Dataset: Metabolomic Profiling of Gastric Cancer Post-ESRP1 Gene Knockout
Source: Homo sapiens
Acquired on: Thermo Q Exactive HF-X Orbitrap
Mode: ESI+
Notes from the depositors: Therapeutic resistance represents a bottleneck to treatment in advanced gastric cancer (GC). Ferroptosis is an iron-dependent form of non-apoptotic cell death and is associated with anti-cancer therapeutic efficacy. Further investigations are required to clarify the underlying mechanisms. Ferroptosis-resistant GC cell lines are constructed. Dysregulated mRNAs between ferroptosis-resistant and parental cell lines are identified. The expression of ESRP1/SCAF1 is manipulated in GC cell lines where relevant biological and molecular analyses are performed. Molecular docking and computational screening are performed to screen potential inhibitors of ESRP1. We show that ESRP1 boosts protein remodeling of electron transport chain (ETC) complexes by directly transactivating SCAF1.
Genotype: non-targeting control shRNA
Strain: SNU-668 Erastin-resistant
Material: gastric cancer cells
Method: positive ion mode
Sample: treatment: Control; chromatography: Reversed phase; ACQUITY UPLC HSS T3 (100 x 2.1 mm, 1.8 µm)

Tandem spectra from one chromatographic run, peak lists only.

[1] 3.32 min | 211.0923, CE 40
```text
68.982;51
70.065;45
82.014;20
86.993;70
87.993;19
105.003;36
110.009;36
128.019;100
147.049;64
156.998;15
```

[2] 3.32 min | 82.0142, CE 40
```text
55.055;11
62.024;52
71.030;100
82.014;14
```

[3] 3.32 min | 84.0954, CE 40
```text
53.003;4
56.050;6
56.058;4
63.023;41
72.028;100
81.034;4
```

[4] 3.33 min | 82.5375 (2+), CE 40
```text
55.055;15
62.024;49
62.525;8
63.023;6
71.030;100
71.530;18
72.028;14
80.035;3
100.024;11
```

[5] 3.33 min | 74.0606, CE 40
```text
56.050;4
57.034;3
62.024;27
62.525;5
63.023;4
71.030;64
71.530;14
72.028;11
74.060;100
```

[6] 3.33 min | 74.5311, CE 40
```text
56.050;23
56.058;9
56.965;8
57.034;39
58.029;13
62.525;40
63.023;23
65.357;8
71.029;12
71.530;86
72.028;100
```

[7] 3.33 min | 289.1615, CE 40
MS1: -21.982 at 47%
```text
72.081;4
141.907;4
221.060;4
246.086;3
289.162;100
```

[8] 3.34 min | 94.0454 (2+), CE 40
```text
62.024;49
62.525;9
63.023;6
71.030;100
71.530;18
72.028;14
80.035;4
82.014;9
100.025;7
```

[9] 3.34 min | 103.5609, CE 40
```text
58.066;10
60.081;8
62.024;34
71.030;100
72.029;12
77.039;5
80.035;6
82.014;23
83.015;5
84.012;4
84.960;7
95.049;9
100.025;28
101.026;4
```

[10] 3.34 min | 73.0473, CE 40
```text
55.055;27
56.050;4
61.011;10
62.024;44
62.525;5
71.030;100
71.530;12
73.047;39
```

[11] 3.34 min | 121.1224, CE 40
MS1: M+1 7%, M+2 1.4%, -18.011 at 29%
```text
65.039;45
79.054;39
91.054;53
93.070;100
103.054;53
104.058;74
105.070;45
107.027;55
107.073;72
```

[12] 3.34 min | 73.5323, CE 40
```text
55.055;24
56.050;5
61.011;9
62.024;44
62.525;7
63.023;4
71.030;100
71.530;19
72.028;11
```

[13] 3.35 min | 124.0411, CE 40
```text
69.083;9
81.053;12
82.015;11
83.015;17
84.011;26
96.045;10
101.026;33
102.022;41
105.067;13
106.073;46
107.080;35
124.039;100
```

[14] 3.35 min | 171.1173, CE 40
```text
68.983;24
69.983;47
70.980;50
86.993;33
87.994;76
88.990;69
105.003;21
106.004;58
107.001;53
111.010;18
125.112;100
129.020;45
130.017;36
148.051;18
```

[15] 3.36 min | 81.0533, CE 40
```text
53.003;6
53.039;16
56.965;15
62.024;3
65.039;3
66.047;3
71.029;9
79.055;83
81.053;100
```

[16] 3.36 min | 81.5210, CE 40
```text
62.024;53
71.030;100
79.055;8
```

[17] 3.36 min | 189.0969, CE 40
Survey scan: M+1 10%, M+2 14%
```text
58.995;3
68.983;59
69.983;7
86.993;100
87.994;14
105.003;77
106.005;10
123.013;5
129.040;4
147.049;36
148.051;6
165.062;7
173.063;5
```

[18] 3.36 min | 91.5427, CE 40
```text
56.965;7
62.024;7
65.039;23
71.029;21
72.937;9
73.047;100
74.047;4
75.027;5
82.014;23
```

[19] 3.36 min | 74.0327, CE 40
```text
56.050;6
57.034;4
62.024;40
62.525;6
63.023;4
71.029;100
71.530;17
72.028;14
```

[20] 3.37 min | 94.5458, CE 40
```text
62.024;49
63.023;8
71.030;100
72.028;20
80.035;3
82.014;9
```

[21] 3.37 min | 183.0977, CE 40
```text
56.943;7
72.938;3
77.039;6
82.014;4
95.049;5
97.969;7
100.024;5
105.034;100
106.036;6
113.964;26
131.974;3
141.958;9
159.970;4
```

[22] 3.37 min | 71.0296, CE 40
```text
53.003;6
53.039;5
55.055;52
57.058;14
62.024;31
62.525;7
71.030;100
```

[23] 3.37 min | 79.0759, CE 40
```text
51.024;8
53.003;25
53.039;100
56.464;6
56.965;21
61.011;18
63.998;34
66.239;5
77.039;17
```

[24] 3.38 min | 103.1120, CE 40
```text
58.066;6
60.082;6
61.085;5
62.024;30
71.030;100
72.028;4
77.039;5
80.036;5
82.014;27
84.960;8
95.050;9
100.025;28
101.026;6
```

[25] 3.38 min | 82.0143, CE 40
```text
55.055;11
62.024;48
71.030;100
80.035;3
82.014;12
```

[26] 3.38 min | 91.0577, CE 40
```text
56.965;31
62.025;4
65.039;12
70.998;2
71.029;12
72.937;6
73.047;68
74.047;4
79.018;3
79.100;3
80.035;3
82.014;13
91.055;100
```

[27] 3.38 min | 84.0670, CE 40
```text
53.003;4
56.050;7
56.058;5
63.023;40
72.028;100
81.034;4
```

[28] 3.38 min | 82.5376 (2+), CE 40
```text
55.055;14
62.024;50
62.525;9
63.023;6
71.030;100
71.530;18
72.028;13
80.035;4
100.025;12
```

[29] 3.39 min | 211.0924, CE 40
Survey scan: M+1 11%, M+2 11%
```text
68.983;58
70.066;29
82.015;18
86.993;66
105.004;35
110.009;44
128.019;100
147.050;61
151.034;18
```

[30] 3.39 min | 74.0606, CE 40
```text
56.050;2
57.034;3
62.024;27
62.525;5
63.023;5
71.030;70
71.530;15
72.028;11
74.060;100
```

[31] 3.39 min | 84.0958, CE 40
```text
53.003;4
56.050;5
56.058;5
63.023;36
72.028;100
81.034;4
```

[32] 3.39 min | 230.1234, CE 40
```text
52.901;30
55.010;30
68.982;53
70.065;44
72.081;44
80.087;34
86.993;100
88.899;29
105.003;63
128.020;56
147.050;97
```

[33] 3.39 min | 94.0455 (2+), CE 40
```text
62.024;49
62.525;10
63.023;6
71.030;100
71.530;18
72.028;13
80.035;3
82.014;8
100.024;6
```

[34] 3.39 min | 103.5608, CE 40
```text
58.066;9
62.024;36
63.023;5
71.029;100
72.028;13
77.039;4
80.035;8
82.014;27
83.015;5
84.960;7
95.049;8
100.025;33
101.026;5
102.021;5
```

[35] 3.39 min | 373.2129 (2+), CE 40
```text
60.045;30
70.065;76
72.081;26
74.061;21
84.045;67
86.097;100
102.055;29
112.087;15
114.091;19
115.088;14
130.050;72
147.076;48
253.164;20
399.234;31
```

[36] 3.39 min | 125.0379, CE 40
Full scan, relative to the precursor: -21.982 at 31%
```text
69.034;7
74.074;6
84.012;14
84.960;100
97.095;9
102.023;19
105.068;11
106.074;24
107.080;22
108.045;11
```

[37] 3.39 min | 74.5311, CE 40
```text
56.050;28
56.965;10
57.034;32
58.029;10
62.525;34
63.023;23
71.029;10
71.530;100
72.028;85
```

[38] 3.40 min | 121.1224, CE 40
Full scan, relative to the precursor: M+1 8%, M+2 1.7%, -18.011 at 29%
```text
65.039;78
91.055;70
93.070;52
104.058;100
105.071;44
107.073;40
```

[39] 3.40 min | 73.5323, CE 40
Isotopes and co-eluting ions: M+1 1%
```text
55.055;17
56.050;5
61.011;7
62.024;37
62.525;6
63.023;4
71.030;100
71.530;16
72.028;11
```

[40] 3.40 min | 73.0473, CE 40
```text
55.055;24
56.050;4
61.011;10
62.024;41
62.525;5
71.030;100
71.530;14
73.047;43
```

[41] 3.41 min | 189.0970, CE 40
```text
58.996;4
68.983;52
69.983;7
86.097;4
86.993;100
87.994;12
91.055;5
105.003;77
106.004;9
123.014;5
147.049;32
148.052;6
165.061;7
173.064;5
```

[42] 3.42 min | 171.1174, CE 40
```text
68.982;22
69.983;47
70.980;46
83.015;15
86.993;29
87.994;73
88.990;69
105.004;20
106.004;53
107.001;52
124.106;16
125.112;100
129.020;38
130.017;38
```

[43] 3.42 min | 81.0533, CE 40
```text
53.003;7
53.039;20
54.042;3
56.965;15
62.024;3
65.039;4
66.047;3
71.030;9
79.055;85
81.053;100
```

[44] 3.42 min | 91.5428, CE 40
```text
56.965;11
65.039;72
66.022;8
66.042;6
71.029;17
72.029;7
72.937;12
73.047;100
74.047;8
82.014;33
84.011;6
```

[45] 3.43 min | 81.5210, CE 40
```text
62.024;53
71.030;100
79.055;9
```

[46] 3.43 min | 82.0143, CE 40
```text
55.055;10
62.024;54
71.030;100
82.014;13
```

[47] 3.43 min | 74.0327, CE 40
```text
56.050;7
57.034;5
62.024;39
62.525;8
63.023;5
71.030;100
71.530;16
72.028;17
```

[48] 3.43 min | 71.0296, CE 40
```text
53.003;6
55.019;6
55.055;67
57.058;18
59.948;4
62.024;40
62.525;7
71.030;100
```

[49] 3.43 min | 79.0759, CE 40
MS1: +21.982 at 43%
```text
53.003;28
53.039;100
56.965;14
58.812;6
61.011;16
63.998;38
69.780;5
77.039;16
```

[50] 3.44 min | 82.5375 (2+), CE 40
```text
55.055;15
62.024;48
62.525;8
63.023;5
71.030;100
71.530;18
72.028;13
100.025;12
```

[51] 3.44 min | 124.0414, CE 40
```text
81.053;14
83.015;21
84.012;23
101.026;33
102.022;35
105.066;15
106.073;49
107.078;49
124.039;100
```

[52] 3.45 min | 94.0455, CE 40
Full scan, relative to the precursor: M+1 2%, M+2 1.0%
```text
62.024;49
63.023;5
71.030;100
72.028;13
80.035;3
82.014;9
```

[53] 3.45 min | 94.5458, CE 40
```text
62.024;48
63.023;9
71.030;100
72.028;18
82.014;9
```

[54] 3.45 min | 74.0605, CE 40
```text
56.050;4
57.034;4
62.024;28
62.525;5
63.023;5
71.030;79
71.530;12
72.028;13
74.060;100
```

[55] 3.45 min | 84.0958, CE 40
```text
53.003;4
55.055;3
56.050;5
56.058;4
63.023;41
72.028;100
81.034;4
```

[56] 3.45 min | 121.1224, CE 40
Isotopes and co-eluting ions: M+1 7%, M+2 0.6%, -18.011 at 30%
```text
65.039;47
79.056;28
91.054;31
93.034;31
93.070;66
94.075;27
103.052;29
104.058;100
105.070;27
```

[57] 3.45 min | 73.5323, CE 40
```text
55.055;22
56.050;5
61.011;7
62.024;42
62.525;6
63.023;4
71.030;100
71.530;16
72.028;13
```

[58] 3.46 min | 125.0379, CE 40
```text
84.011;16
84.960;100
98.100;6
102.022;24
102.970;10
105.067;9
106.073;34
107.079;24
108.045;11
```

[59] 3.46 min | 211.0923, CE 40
```text
56.041;17
68.983;70
70.066;31
82.014;33
86.993;97
87.994;22
105.004;59
110.008;33
128.018;100
129.019;27
147.051;72
182.959;24
```

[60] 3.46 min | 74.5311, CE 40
```text
56.050;29
56.965;15
57.034;21
58.029;15
62.525;34
63.023;30
71.030;12
71.530;100
72.028;81
```

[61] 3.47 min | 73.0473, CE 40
```text
55.055;22
56.050;5
61.011;7
62.024;39
62.525;6
71.030;100
71.530;11
73.047;36
```

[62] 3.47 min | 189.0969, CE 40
```text
68.983;59
69.983;6
86.993;100
87.994;14
91.055;4
105.003;78
106.005;9
123.014;6
129.040;4
147.050;39
148.051;7
165.062;7
```

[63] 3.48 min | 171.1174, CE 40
```text
68.983;22
69.983;49
70.980;45
86.993;33
87.994;72
88.990;67
105.004;23
106.004;57
107.001;52
111.010;16
124.106;16
125.112;100
129.020;42
130.017;40
```

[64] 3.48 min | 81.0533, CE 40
```text
53.003;5
53.039;19
56.965;14
65.039;4
71.029;7
79.055;83
81.053;100
```

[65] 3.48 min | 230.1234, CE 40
```text
68.983;54
86.993;91
91.054;72
105.004;39
128.019;43
130.050;29
147.050;100
197.068;28
```

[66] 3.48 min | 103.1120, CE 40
```text
58.066;6
60.081;8
61.085;7
62.024;38
62.991;4
71.030;100
77.039;6
80.036;4
82.014;30
84.960;6
95.050;6
100.024;30
101.025;3
```

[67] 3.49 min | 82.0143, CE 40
```text
55.055;12
62.024;55
71.030;100
80.035;3
82.014;14
```

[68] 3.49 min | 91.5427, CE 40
```text
54.959;4
56.965;9
62.024;6
65.039;37
66.022;9
71.030;23
72.937;11
73.047;100
74.047;5
80.036;5
80.071;5
82.014;32
83.015;6
```

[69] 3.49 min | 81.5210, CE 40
```text
62.024;54
71.030;100
79.055;9
```

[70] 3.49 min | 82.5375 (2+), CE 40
```text
55.055;15
62.024;49
62.525;8
63.023;6
71.030;100
71.530;18
72.028;14
80.035;4
100.025;11
```

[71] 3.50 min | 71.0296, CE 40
```text
53.003;6
55.055;49
57.058;13
62.024;25
62.525;4
71.030;100
```

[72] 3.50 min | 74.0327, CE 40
```text
56.050;3
57.034;5
62.024;37
62.525;7
63.023;5
71.030;100
71.530;19
72.028;15
```

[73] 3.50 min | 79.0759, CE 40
```text
51.024;8
53.003;24
53.039;100
56.965;15
61.011;13
63.998;34
77.039;14
```

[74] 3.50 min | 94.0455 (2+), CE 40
```text
62.024;52
62.525;8
63.023;6
71.030;100
71.530;17
72.028;13
80.035;3
82.014;10
100.024;7
```

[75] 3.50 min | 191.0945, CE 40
```text
68.982;10
70.980;55
82.015;8
86.993;8
88.990;100
105.002;11
105.962;11
107.001;91
110.009;16
128.019;26
149.022;33
149.047;41
172.978;10
182.119;10
```

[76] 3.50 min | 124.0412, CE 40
```text
82.014;13
83.015;25
84.012;33
97.095;14
98.102;12
101.025;43
102.022;63
105.067;14
106.073;60
107.081;30
124.039;100
```

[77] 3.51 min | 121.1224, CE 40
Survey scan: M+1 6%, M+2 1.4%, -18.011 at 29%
```text
65.039;50
72.922;42
79.054;34
80.075;34
91.054;43
93.057;48
93.070;62
103.054;36
104.058;100
107.073;45
```

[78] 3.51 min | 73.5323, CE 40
```text
55.055;19
56.050;4
61.011;7
62.024;41
62.525;5
71.030;100
71.530;16
72.028;8
```

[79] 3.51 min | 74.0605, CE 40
```text
56.050;3
57.034;3
62.024;26
62.525;3
63.023;4
71.030;58
71.530;8
72.028;8
74.060;100
```

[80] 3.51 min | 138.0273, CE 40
```text
69.034;100
81.070;44
96.045;30
97.065;43
111.039;60
115.011;52
120.039;58
121.028;37
```

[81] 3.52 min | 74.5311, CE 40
```text
56.050;21
56.058;7
56.965;13
57.034;29
58.029;8
62.024;7
62.525;25
63.023;27
71.029;12
71.530;100
72.028;83
```

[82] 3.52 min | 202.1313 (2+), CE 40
```text
118.065;7
119.073;6
156.038;100
157.043;9
160.075;32
161.080;4
170.060;3
172.614;5
181.617;17
182.119;8
190.623;44
191.124;14
191.623;9
303.066;3
```

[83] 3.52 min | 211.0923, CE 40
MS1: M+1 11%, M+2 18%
```text
68.983;55
70.066;28
86.993;67
105.004;48
110.009;35
128.018;100
147.051;57
182.119;28
191.124;26
192.945;17
```

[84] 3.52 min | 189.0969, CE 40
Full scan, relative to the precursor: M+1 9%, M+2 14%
```text
68.983;53
69.983;7
86.993;100
87.994;13
105.003;78
106.004;11
123.014;4
147.050;32
148.052;8
165.060;7
```

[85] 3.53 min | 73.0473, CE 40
```text
55.055;19
61.011;6
62.024;39
62.525;4
71.030;100
71.530;14
73.047;36
```

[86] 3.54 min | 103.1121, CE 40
```text
58.066;5
60.082;6
62.024;31
71.030;100
77.039;6
80.036;7
82.014;28
84.960;4
95.050;6
100.025;37
101.026;3
```

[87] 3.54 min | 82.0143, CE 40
```text
55.055;11
62.024;57
71.030;100
80.035;3
82.014;15
```

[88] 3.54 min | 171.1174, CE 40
```text
68.983;22
69.983;46
70.980;42
86.993;32
87.994;78
88.990;66
105.003;25
106.004;54
107.001;52
111.010;17
125.112;100
129.020;43
130.017;38
148.051;18
```

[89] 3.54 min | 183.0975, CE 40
```text
56.943;5
72.938;3
77.039;6
82.014;3
95.050;4
97.970;6
105.034;100
106.036;7
113.964;22
141.958;7
```

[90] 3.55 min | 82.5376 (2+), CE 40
```text
55.055;15
62.024;51
62.525;9
63.023;6
71.030;100
71.530;19
72.028;13
80.035;3
100.024;12
```

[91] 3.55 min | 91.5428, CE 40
```text
56.965;9
65.039;34
71.029;17
72.938;11
73.047;100
74.047;4
80.037;8
82.014;28
```
